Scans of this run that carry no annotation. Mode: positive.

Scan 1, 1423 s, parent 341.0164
m/z,Relative intensity
267.053,7
281.241,12
285.089,15
295.255,5
305.236,6
322.268,17
323.241,29
324.299,6
324.963,100
325.902,7

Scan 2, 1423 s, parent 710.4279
m/z,Relative intensity
177.109,5
341.017,6
344.794,6
353.185,19
509.859,5
521.299,6
581.276,46
637.338,100
677.837,7
700.181,5

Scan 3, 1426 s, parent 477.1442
m/z,Relative intensity
134.988,13
326.945,40
396.420,15
417.130,13
419.328,14
431.690,11
458.498,25
459.439,84
460.314,100
468.910,14

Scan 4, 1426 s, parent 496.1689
m/z,Relative intensity
104.011,6
183.975,27
355.285,6
433.394,8
447.168,42
451.404,25
461.314,5
478.290,100
479.313,23
480.122,4

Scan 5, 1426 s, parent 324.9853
m/z,Relative intensity
265.190,15
267.143,8
279.141,16
281.121,10
283.126,7
289.318,14
296.303,7
306.280,13
307.188,100
308.167,14

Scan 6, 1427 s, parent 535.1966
m/z,Relative intensity
340.949,18
461.253,14
475.280,36
477.294,26
489.460,22
490.318,18
491.195,10
516.516,28
517.427,100
518.454,19

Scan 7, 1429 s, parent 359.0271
m/z,Relative intensity
268.970,17
271.107,31
295.255,17
296.286,31
297.250,23
299.100,32
313.260,48
314.239,56
341.258,100
342.231,34

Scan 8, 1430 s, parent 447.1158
m/z,Relative intensity
149.044,38
151.041,13
326.980,9
341.018,8
342.014,12
343.015,51
359.027,17
360.028,14
361.025,100
445.111,8

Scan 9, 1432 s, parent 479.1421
m/z,Relative intensity
213.047,53
243.116,7
283.151,10
344.317,8
419.093,14
421.206,12
423.244,28
434.366,18
443.217,17
461.191,100

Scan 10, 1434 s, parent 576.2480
m/z,Relative intensity
319.377,10
445.228,28
471.267,10
516.262,15
518.362,14
531.444,10
540.703,9
557.494,10
558.438,100
559.389,48

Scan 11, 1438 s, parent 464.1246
m/z,Relative intensity
310.369,6
401.189,13
407.332,6
408.257,7
419.341,40
421.304,6
429.326,5
445.388,22
446.501,64
447.271,100

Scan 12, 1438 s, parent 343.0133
m/z,Relative intensity
240.263,7
255.110,9
283.242,85
284.321,27
287.118,9
297.251,18
298.183,12
325.793,92
326.959,100
327.960,12

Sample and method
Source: Mus musculus
Instrument: LTQ Orbitrap Velos Pro
Preparation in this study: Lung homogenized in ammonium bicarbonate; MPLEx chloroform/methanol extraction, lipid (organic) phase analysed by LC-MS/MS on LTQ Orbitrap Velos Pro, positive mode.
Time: 2 days
Material: lung
Method: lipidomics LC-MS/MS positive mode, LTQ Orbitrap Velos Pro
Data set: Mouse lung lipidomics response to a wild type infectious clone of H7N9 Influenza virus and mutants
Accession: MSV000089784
